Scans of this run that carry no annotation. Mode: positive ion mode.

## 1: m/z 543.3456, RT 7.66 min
m/z:86.097; intensity:0.04
m/z:104.107; intensity:0.28
m/z:146.983; intensity:0.13
m/z:341.306; intensity:0.19
m/z:487.280; intensity:1.00
m/z:488.283; intensity:0.16
m/z:506.362; intensity:0.05
m/z:543.344; intensity:0.04

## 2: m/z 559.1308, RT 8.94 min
m/z:223.064; intensity:0.08
m/z:225.046; intensity:0.06
m/z:227.047; intensity:0.07
m/z:283.055; intensity:0.06
m/z:299.062; intensity:0.07
m/z:301.059; intensity:0.11
m/z:355.070; intensity:0.07
m/z:356.079; intensity:0.07
m/z:357.067; intensity:0.18
m/z:559.130; intensity:1.00

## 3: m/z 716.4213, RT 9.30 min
m/z:126.054; intensity:0.38
m/z:138.056; intensity:0.19
m/z:144.066; intensity:0.34
m/z:184.074; intensity:0.84
m/z:186.076; intensity:0.46
m/z:204.086; intensity:0.60
m/z:264.269; intensity:1.00
m/z:265.271; intensity:0.22
m/z:282.281; intensity:0.13
m/z:520.509; intensity:0.36

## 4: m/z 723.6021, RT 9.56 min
m/z:184.073; intensity:0.07
m/z:723.602; intensity:1.00

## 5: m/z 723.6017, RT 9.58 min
m/z:184.073; intensity:0.08
m/z:185.076; intensity:0.01
m/z:721.587; intensity:0.01
m/z:723.602; intensity:1.00

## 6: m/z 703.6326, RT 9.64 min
m/z:184.073; intensity:0.04
m/z:339.287; intensity:0.02
m/z:384.327; intensity:0.06
m/z:385.329; intensity:0.02
m/z:401.350; intensity:0.03
m/z:402.356; intensity:0.01
m/z:603.534; intensity:0.01
m/z:665.595; intensity:0.01
m/z:682.599; intensity:0.01
m/z:703.632; intensity:1.00

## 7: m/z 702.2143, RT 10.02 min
m/z:223.062; intensity:0.33
m/z:225.043; intensity:0.19
m/z:285.010; intensity:0.38
m/z:299.063; intensity:0.42
m/z:339.291; intensity:0.24
m/z:341.017; intensity:0.16
m/z:355.070; intensity:1.00
m/z:356.073; intensity:0.29
m/z:359.029; intensity:0.28
m/z:429.091; intensity:0.16

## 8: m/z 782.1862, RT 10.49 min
m/z:146.981; intensity:0.04
m/z:184.073; intensity:1.00
m/z:185.077; intensity:0.07
m/z:356.068; intensity:0.03
m/z:391.321; intensity:0.03
m/z:721.511; intensity:0.06
m/z:780.589; intensity:0.08
m/z:782.187; intensity:0.17

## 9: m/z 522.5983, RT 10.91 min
m/z:184.074; intensity:0.21
m/z:381.338; intensity:0.06
m/z:522.596; intensity:1.00

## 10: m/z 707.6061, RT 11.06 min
m/z:705.482; intensity:0.01
m/z:705.589; intensity:0.01
m/z:707.606; intensity:1.00

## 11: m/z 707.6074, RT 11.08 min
m/z:705.481; intensity:0.01
m/z:705.534; intensity:0.01
m/z:705.590; intensity:0.12
m/z:707.605; intensity:1.00

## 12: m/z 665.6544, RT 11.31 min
m/z:100.113; intensity:0.17
m/z:311.293; intensity:0.19
m/z:364.358; intensity:0.23
m/z:366.373; intensity:0.15
m/z:381.383; intensity:0.86
m/z:382.388; intensity:0.22
m/z:383.402; intensity:1.00
m/z:384.402; intensity:0.24
m/z:647.645; intensity:0.92
m/z:648.648; intensity:0.46

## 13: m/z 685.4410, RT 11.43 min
m/z:685.436; intensity:1.00
m/z:685.567; intensity:0.05

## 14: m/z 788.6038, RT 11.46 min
m/z:124.084; intensity:0.04
m/z:184.073; intensity:0.69
m/z:185.078; intensity:0.05
m/z:187.036; intensity:1.00
m/z:188.039; intensity:0.11
m/z:623.555; intensity:0.16
m/z:785.548; intensity:0.10
m/z:786.049; intensity:0.12
m/z:786.559; intensity:0.09
m/z:788.606; intensity:0.42

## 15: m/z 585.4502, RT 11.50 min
m/z:529.391; intensity:0.06
m/z:585.449; intensity:1.00

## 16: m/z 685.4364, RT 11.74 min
m/z:685.436; intensity:1.00
m/z:685.565; intensity:0.01

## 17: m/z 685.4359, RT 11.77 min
m/z:685.436; intensity:1.00

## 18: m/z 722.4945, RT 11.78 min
m/z:495.267; intensity:0.10
m/z:496.270; intensity:0.03
m/z:551.329; intensity:0.14
m/z:552.333; intensity:0.05
m/z:607.392; intensity:0.13
m/z:608.394; intensity:0.05
m/z:663.454; intensity:0.11
m/z:664.457; intensity:0.05
m/z:685.436; intensity:1.00
m/z:686.439; intensity:0.26

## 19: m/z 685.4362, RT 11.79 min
m/z:685.436; intensity:1.00

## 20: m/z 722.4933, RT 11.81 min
m/z:495.267; intensity:0.09
m/z:496.268; intensity:0.04
m/z:551.329; intensity:0.14
m/z:552.332; intensity:0.05
m/z:607.392; intensity:0.11
m/z:608.393; intensity:0.04
m/z:663.454; intensity:0.08
m/z:664.458; intensity:0.04
m/z:685.437; intensity:1.00
m/z:686.439; intensity:0.25

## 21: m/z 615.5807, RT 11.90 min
m/z:615.417; intensity:0.02
m/z:615.580; intensity:1.00

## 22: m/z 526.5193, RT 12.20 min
m/z:88.076; intensity:0.07
m/z:270.279; intensity:0.67
m/z:271.277; intensity:0.07
m/z:283.262; intensity:0.98
m/z:284.265; intensity:0.26
m/z:381.323; intensity:0.04
m/z:523.601; intensity:0.21
m/z:524.607; intensity:0.06
m/z:526.518; intensity:1.00

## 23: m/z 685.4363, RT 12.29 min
m/z:683.606; intensity:0.04
m/z:685.436; intensity:1.00

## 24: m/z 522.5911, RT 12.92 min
m/z:270.278; intensity:0.58
m/z:283.264; intensity:0.65
m/z:288.286; intensity:0.06
m/z:522.597; intensity:1.00

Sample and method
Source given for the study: food metagenome
Instrument: maXis
Preparation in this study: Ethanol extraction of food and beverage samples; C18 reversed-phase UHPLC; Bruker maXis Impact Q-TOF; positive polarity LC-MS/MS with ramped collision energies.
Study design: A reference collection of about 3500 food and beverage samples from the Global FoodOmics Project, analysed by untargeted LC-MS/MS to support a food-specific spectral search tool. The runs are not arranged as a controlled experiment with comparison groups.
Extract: ethanol
Material: food and beverage
Method: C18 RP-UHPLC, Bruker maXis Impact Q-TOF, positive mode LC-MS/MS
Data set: Global Foodomics dataset 3500
